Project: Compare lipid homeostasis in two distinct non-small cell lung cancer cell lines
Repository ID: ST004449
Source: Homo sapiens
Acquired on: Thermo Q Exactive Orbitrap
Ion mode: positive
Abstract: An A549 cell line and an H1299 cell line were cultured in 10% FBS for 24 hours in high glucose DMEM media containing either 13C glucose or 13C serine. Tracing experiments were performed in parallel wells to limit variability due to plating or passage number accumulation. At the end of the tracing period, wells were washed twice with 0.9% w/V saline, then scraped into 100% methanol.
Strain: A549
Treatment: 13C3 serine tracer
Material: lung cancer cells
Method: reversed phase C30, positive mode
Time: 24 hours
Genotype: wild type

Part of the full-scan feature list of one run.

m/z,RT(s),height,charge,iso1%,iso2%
1427.2620,1126,2.0e5,1,86,-
1056.2763,1126,1.9e5,-,-,-
705.5608,1126,1.8e5,-,-,-
708.5752,1126,1.8e5,-,-,-
1382.2044,1127,6.5e5,1,92,54
578.5512,1127,3.9e5,1,34,-
1362.2353,1127,3.1e5,-,-,-
786.2537,1129,4.1e5,1,77,68
1026.9196,1130,4.3e5,-,-,-
841.6281,1130,3.0e5,1,67,-
764.6778,1130,2.7e5,-,-,-
815.5521,1130,1.8e5,-,-,-
1294.3646,1131,7.4e5,1,111,-
627.5821,1131,2.6e5,1,36,-
1363.2404,1131,2.5e5,-,-,-
1070.9424,1131,2.0e5,1,75,-
1323.3957,1131,5.7e5,1,82,71
1322.3942,1131,4.2e5,-,-,-
789.7215,1131,3.0e5,-,-,-
800.6160,1131,2.7e5,-,-,-
450.2844,1132,4.6e5,-,-,-
790.5586,1132,4.5e5,1,74,52
811.7036,1132,4.0e5,-,-,-
1025.8867,1132,3.9e5,-,-,-
758.5692,1132,3.4e5,1,47,-
796.5824,1132,2.2e5,-,-,-
368.3392,1132,2.0e5,-,-,-
772.5779,1132,1.8e5,-,-,-
798.5774,1132,1.8e5,-,-,-
461.2896,1132,1.8e5,-,-,-
574.3156,1133,6.9e5,-,-,-
480.3083,1133,6.6e5,1,38,-
840.6235,1133,4.8e5,-,-,-
770.5689,1133,4.5e5,1,51,-
739.5980,1133,4.2e5,1,68,-
477.4641,1133,2.3e5,-,-,-
961.8910,1133,2.3e5,1,96,-
812.6167,1133,2.1e5,1,72,-
339.2890,1133,1.9e5,-,-,-
777.7193,1133,1.8e5,-,-,-
858.5542,1134,8.2e5,1,56,88
367.3355,1134,4.9e5,-,-,-
605.5492,1134,4.2e5,1,45,-
608.5249,1134,4.1e5,1,53,-
493.4583,1134,3.6e5,-,-,-
465.4279,1134,2.8e5,-,-,-
679.5754,1134,2.8e5,-,-,-
402.3726,1134,2.3e5,-,-,-
757.6971,1134,2.2e5,-,-,-
801.6193,1134,1.9e5,-,-,-
449.4326,1134,1.9e5,-,-,-
531.4077,1134,1.8e5,-,-,-
427.3932,1134,1.8e5,-,-,-
586.5406,1135,9.1e5,-,-,-
587.5510,1135,7.6e5,-,-,-
763.6743,1135,7.5e5,-,-,-
461.1935,1135,3.0e5,-,-,-
812.7065,1135,2.9e5,1,52,-
764.6413,1135,2.5e5,-,-,-
427.2090,1135,2.1e5,-,-,-
1381.1928,1135,1.9e5,-,-,-
478.4016,1135,1.9e5,-,-,-
589.4800,1136,4.5e5,1,35,-
820.5101,1136,3.8e5,-,-,-
791.7341,1136,3.6e5,1,45,-
484.2691,1136,3.4e5,-,-,-
517.2559,1136,3.1e5,-,-,-
999.8701,1136,2.5e5,-,-,-
909.6539,1136,2.2e5,-,-,-
758.6043,1136,1.9e5,-,-,-
765.5386,1136,1.8e5,-,-,-
724.4888,1137,4.0e5,1,53,-
612.5561,1137,3.7e5,-,-,-
558.5089,1137,2.3e5,-,-,-
383.3517,1137,2.3e5,-,-,-
679.4310,1137,4.5e5,1,41,-
846.6524,1137,2.7e5,-,-,-
313.2733,1137,2.0e5,-,-,-
727.7136,1138,5.5e5,-,-,-
410.4355,1138,2.1e5,-,-,-
866.6030,1138,1.9e5,-,-,-
859.6839,1139,2.7e5,-,-,-
585.5349,1139,2.4e5,-,-,-
610.5404,1139,2.0e5,-,-,-
721.7179,1140,6.6e5,1,49,-
1430.2806,1140,2.8e5,-,-,-
584.5247,1140,2.4e5,-,-,-
678.5442,1141,2.3e5,-,-,-
646.6329,1141,2.2e5,-,-,-
706.5721,1141,2.1e5,-,-,-
1364.2520,1142,3.0e5,1,113,52
890.5798,1143,3.9e5,1,48,57
908.6503,1143,3.0e5,-,-,-
773.5391,1143,2.2e5,-,-,-
881.6593,1143,2.0e5,-,-,-
705.5609,1143,1.8e5,-,-,-
880.6571,1145,4.6e5,-,-,-
704.5599,1145,3.6e5,-,-,-
1258.0305,1145,2.4e5,2,152,-
727.6357,1146,3.3e5,-,-,-
